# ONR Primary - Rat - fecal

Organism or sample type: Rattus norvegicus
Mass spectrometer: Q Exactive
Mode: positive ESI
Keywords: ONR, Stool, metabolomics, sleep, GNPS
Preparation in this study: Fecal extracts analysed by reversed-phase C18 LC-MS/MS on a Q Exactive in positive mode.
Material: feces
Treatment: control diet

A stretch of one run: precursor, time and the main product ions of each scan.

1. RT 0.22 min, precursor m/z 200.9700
> 20 %	134.9988, 162.9938, 190.9887, 200.9728
≤ 20 %	70.0654, 84.9598, 116.9883, 153.0095, 172.9781, 191.9896

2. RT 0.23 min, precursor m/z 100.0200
> 20 %	58.9982, 77.0085, 82.0139
≤ 20 %	55.0547, 56.0499, 56.9652, 59.9990, 78.0093, 83.0144, 95.0189

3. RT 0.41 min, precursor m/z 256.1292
> 20 %	70.0655, 84.0811, 96.0810, 101.0599, 111.0556, 196.1088, 238.1180, 256.1315
≤ 20 %	112.0759, 126.0217

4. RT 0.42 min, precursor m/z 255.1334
> 20 %	70.0655, 84.0809, 133.0319, 195.1133, 196.1087, 237.1246, 255.1359
≤ 20 %	96.0808, 101.0596, 192.1014

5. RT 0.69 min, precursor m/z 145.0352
> 20 %	84.9599, 122.0193
≤ 20 %	86.0970, 97.0079, 100.1121, 102.9703, 120.9813, 121.9663, 126.0919, 126.9557

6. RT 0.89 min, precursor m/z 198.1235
> 20 %	74.0968, 180.1133, 198.1255
≤ 20 %	70.0653, 89.0420, 100.0762, 134.0967, 137.1410, 174.9853, 180.8378

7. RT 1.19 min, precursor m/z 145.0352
> 20 %	84.9599, 122.0193
≤ 20 %	56.9652, 97.0079, 102.9704, 117.0700, 120.9809, 121.9664, 126.9554, 143.0730

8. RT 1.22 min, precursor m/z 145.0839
> 20 %	84.9598, 117.0697, 121.9663, 122.0192, 145.0843
≤ 20 %	97.0076, 102.9704, 103.0543, 118.0652, 143.0730

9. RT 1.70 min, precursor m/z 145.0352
> 20 %	84.9598, 122.0192
≤ 20 %	62.9296, 85.9634, 97.0080, 102.9703, 120.9814, 121.9659

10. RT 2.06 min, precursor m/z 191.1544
> 20 %	146.0602, 191.1545
≤ 20 %	133.0652, 145.1009, 167.9779

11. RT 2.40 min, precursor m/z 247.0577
> 20 %	247.0580
≤ 20 %	84.0807, 84.9274, 101.8564, 114.9288, 124.0868, 139.0718, 148.1121, 211.8778, 218.9435

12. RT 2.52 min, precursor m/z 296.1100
> 20 %	232.9292, 250.9396, 296.1136
≤ 20 %	70.0657, 268.1183

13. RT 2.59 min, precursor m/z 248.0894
> 20 %	248.0896
≤ 20 %	61.8989, 82.0649, 84.9598, 94.0426, 174.9005, 191.0307, 192.9108, 200.0926, 210.9207

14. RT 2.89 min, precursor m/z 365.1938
> 20 %	365.1921
≤ 20 %	88.0932, 94.1135, 201.0132, 235.0870, 267.7263, 347.0721

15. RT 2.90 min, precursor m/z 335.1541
> 20 %	122.0714, 123.0790, 154.0435, 335.1562
≤ 20 %	80.0059, 112.9469

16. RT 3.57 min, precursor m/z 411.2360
> 20 %	147.0441, 177.0547, 235.1442, 411.2352
≤ 20 %	121.1006, 145.0286, 157.9546, 218.1181, 265.1534, 393.2198

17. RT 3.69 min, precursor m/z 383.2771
> 20 %	383.2780
≤ 20 %	193.7788, 301.1894

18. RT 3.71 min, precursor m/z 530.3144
> 20 %	124.0428, 206.0854, 335.2365
≤ 20 %	95.0860, 253.1590, 261.1651, 317.2276, 353.2491, 458.2752, 512.3072

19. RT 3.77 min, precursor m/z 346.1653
> 20 %	60.0449, 103.0394, 238.1231, 250.1225, 256.1337, 268.1336, 286.1436, 292.1327, 310.1428, 346.1624

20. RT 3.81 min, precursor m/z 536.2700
> 20 %	148.0040, 518.2518
≤ 20 %	64.0561, 95.0853, 110.0593, 211.9462, 248.0210, 280.1664, 411.2510, 500.2437

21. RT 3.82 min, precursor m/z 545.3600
> 20 %	92.0165, 110.0271, 428.2619, 446.2723, 464.2831
≤ 20 %	175.1110, 176.1069, 337.2538, 465.2859, 482.2961

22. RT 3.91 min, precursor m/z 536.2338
> 20 %	148.0045, 248.0278, 536.2349
≤ 20 %	94.8655, 189.0544, 223.1017, 230.8976, 333.1690, 370.7167, 391.9654

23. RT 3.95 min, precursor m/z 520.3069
> 20 %	520.3137
≤ 20 %	85.9225, 92.9903, 148.0043, 163.1100, 218.0622, 357.2398, 428.2804, 456.3075, 482.8248

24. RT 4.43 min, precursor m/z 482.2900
> 20 %	75.0266, 92.0165, 174.0951, 337.2524
≤ 20 %	92.0530, 95.0855, 108.0477, 110.0273, 126.0226, 428.2986

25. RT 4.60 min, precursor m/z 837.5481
> 20 %	429.2614, 430.2649, 431.2765
≤ 20 %	432.2808, 447.2725

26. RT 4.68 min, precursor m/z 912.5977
> 20 %	431.2769, 504.3124
≤ 20 %	91.9140, 432.2792, 502.2952, 503.3000, 505.3158

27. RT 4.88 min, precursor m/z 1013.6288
> 20 %	532.3064, 533.3098
≤ 20 %	71.9876, 534.3115, 922.5734

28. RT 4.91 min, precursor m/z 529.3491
> 20 %	529.3538
≤ 20 %	97.9133, 331.8246, 368.9833, 447.2450, 465.2518

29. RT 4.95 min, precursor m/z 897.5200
> 20 %	80.9480, 453.2599, 489.2364
≤ 20 %	91.9111, 92.0395, 243.8684, 355.2631, 490.2394, 508.2288, 598.1171

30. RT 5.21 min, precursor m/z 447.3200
> 20 %	75.0267, 447.3196
≤ 20 %	92.0528, 110.0261, 147.1183, 172.0306, 348.3242, 387.2973

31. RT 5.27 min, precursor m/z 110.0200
> 20 %	87.0042
≤ 20 %	67.0545, 77.9989, 88.0044, 96.0094, 97.0096

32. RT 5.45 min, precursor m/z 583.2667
> 20 %	146.0603, 174.0552, 192.0659
≤ 20 %	142.9385, 147.0632, 150.8932, 175.0583, 193.0699, 420.3678, 544.0701

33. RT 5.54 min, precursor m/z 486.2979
> 20 %	445.2926, 486.3022
≤ 20 %	95.0856, 173.1339, 446.2970

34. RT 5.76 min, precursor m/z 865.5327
> 20 %	80.9481, 473.2408
≤ 20 %	437.2639, 474.2446

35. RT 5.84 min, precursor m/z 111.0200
> 20 %	87.0042, 88.0043
≤ 20 %	56.9653, 70.9422, 77.9991, 79.0182, 89.0021, 96.0093, 97.0096, 106.0145

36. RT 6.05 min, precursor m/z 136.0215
> 20 %	136.0217
≤ 20 %	84.0171, 91.0543

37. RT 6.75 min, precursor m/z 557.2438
> 20 %	90.9768, 421.2697, 489.2572
≤ 20 %	89.0601, 158.9655, 161.0880, 422.2737, 529.0087, 557.2475

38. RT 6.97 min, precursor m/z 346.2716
> 20 %	346.2726
≤ 20 %	80.9481

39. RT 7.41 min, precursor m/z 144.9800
> 20 %	121.9663
≤ 20 %	62.9295, 103.9556, 144.9821

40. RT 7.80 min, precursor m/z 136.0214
> 20 %	136.0217
≤ 20 %	98.0920, 111.9686

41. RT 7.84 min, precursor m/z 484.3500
> 20 %	321.2769, 349.2116, 484.3522
≤ 20 %	64.9775, 106.0254, 202.0350, 209.0820, 266.8702, 281.9178, 302.9228

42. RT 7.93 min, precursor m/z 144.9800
> 20 %	121.9663
≤ 20 %	62.9295, 103.9557, 144.9824

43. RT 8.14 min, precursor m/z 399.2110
> 20 %	57.0704, 399.2112
≤ 20 %	153.0716, 156.1378, 172.1428, 179.1571, 199.0724, 358.7508, 382.9495

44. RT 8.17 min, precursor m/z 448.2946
> 20 %	299.2337, 448.2971
≤ 20 %	50.0697, 60.0531, 176.1182, 184.8891, 249.3125, 300.2379

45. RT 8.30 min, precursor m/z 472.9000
> 20 %	64.9778, 200.9520
≤ 20 %	90.9767, 119.8374, 302.8688

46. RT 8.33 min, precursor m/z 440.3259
> 20 %	440.3268
≤ 20 %	90.9769, 158.0341, 158.9646, 224.0545, 241.1186, 305.2829, 315.9146, 316.8051, 329.2527

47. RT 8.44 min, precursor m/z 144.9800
> 20 %	121.9662
≤ 20 %	62.9295, 103.9556, 144.9823

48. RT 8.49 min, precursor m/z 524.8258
> 20 %	184.8891, 252.8757
≤ 20 %	122.0510, 320.8651, 466.4703

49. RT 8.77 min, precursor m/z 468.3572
> 20 %	468.3582
≤ 20 %	102.0786, 132.9285, 186.0653, 216.9551, 282.1526, 305.2817

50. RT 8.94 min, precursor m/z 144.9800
> 20 %	121.9663
≤ 20 %	62.9295, 103.9557, 144.9823

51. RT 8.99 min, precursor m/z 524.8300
> 20 %	184.8892, 252.8763, 320.8648
≤ 20 %	52.8994, 97.0242, 112.8418, 112.8747, 277.2906, 303.8384

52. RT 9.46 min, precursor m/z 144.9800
> 20 %	121.9662
≤ 20 %	62.9295, 103.9557, 144.9821

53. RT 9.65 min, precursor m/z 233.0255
> 20 %	87.9771, 104.0085
≤ 20 %	51.8981, 65.9239, 70.9716, 105.0034, 147.0147

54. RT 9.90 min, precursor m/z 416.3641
> 20 %	151.0757, 191.1068, 416.3655
≤ 20 %	150.0675, 152.0815, 164.0837, 167.0760, 177.0914, 205.1238, 213.0114

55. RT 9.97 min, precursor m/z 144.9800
> 20 %	121.9663
≤ 20 %	62.9296, 103.9557, 144.9824

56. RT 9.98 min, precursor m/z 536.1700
> 20 %	167.0557, 299.0618
≤ 20 %	73.0472, 91.0575, 149.0452, 195.9710, 263.9581, 281.0505, 300.0620, 344.9772

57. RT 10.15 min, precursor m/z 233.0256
> 20 %	87.9772, 104.0083
≤ 20 %	97.0109, 105.0037, 138.8718, 147.0143

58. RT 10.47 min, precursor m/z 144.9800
> 20 %	121.9663
≤ 20 %	62.9295, 103.9557, 144.9823

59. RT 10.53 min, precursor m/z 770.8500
> 20 %	90.9768, 158.9641, 226.9520
≤ 20 %	58.9076, 362.9261, 404.2222, 413.3304, 511.0554, 624.8215

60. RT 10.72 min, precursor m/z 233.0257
> 20 %	87.9770, 104.0084, 147.0142
≤ 20 %	87.9723, 105.0039

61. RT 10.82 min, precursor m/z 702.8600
> 20 %	90.9768, 158.9643, 226.9518
≤ 20 %	84.9067, 94.0165, 362.9272, 541.1933

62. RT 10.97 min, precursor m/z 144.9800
> 20 %	121.9663
≤ 20 %	62.9295, 103.9556, 144.9823

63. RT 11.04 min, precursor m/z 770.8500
> 20 %	90.9768, 158.9642, 226.9518
≤ 20 %	362.9279, 636.8661, 715.3023

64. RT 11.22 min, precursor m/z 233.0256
> 20 %	87.9772, 104.0085, 147.0143
≤ 20 %	105.0038

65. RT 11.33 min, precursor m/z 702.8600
> 20 %	90.9768, 158.9646, 226.9518
≤ 20 %	53.8946, 53.9268, 157.0603, 607.7758

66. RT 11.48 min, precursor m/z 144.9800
> 20 %	121.9662
≤ 20 %	62.9295, 103.9556, 144.9823

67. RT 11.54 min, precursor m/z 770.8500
> 20 %	90.9768, 158.9644, 226.9524
≤ 20 %	63.0545, 157.0527, 160.0003, 344.1947, 362.9278, 485.1419, 573.3284

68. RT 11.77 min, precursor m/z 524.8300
> 20 %	184.8893, 252.8769, 320.8641
≤ 20 %	84.9101, 163.8800, 207.0274, 420.3861

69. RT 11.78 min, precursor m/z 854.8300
> 20 %	64.9778, 174.9533, 200.9523, 310.9274, 378.9155
≤ 20 %	90.9769, 158.9644, 226.9522, 242.9405, 446.9037

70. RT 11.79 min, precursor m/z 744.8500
> 20 %	64.9779, 200.9525, 336.9272
≤ 20 %	90.9769, 158.9647, 226.9524, 404.9158

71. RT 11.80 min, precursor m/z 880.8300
> 20 %	64.9779, 200.9525, 336.9271
≤ 20 %	90.9768, 158.9645, 226.9515, 404.9160, 472.9052

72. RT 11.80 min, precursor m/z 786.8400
> 20 %	64.9779, 158.9645, 174.9533, 200.9527, 226.9523, 310.9288, 378.9163
≤ 20 %	90.9769, 242.9406, 467.9632

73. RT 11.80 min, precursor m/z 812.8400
> 20 %	64.9779, 200.9525, 336.9277
≤ 20 %	90.9769, 158.9643, 226.9520, 231.0971, 404.9155

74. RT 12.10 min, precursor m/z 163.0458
> 20 %	84.9600, 100.0245, 139.9822, 140.0299, 163.0459
≤ 20 %	82.0140, 116.9664, 118.0348, 121.9574, 140.9728

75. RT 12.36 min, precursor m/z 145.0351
> 20 %	84.9599, 121.9662, 122.0193
≤ 20 %	62.9295, 97.0076, 102.9704, 103.9555, 104.0086, 120.9809, 126.9557
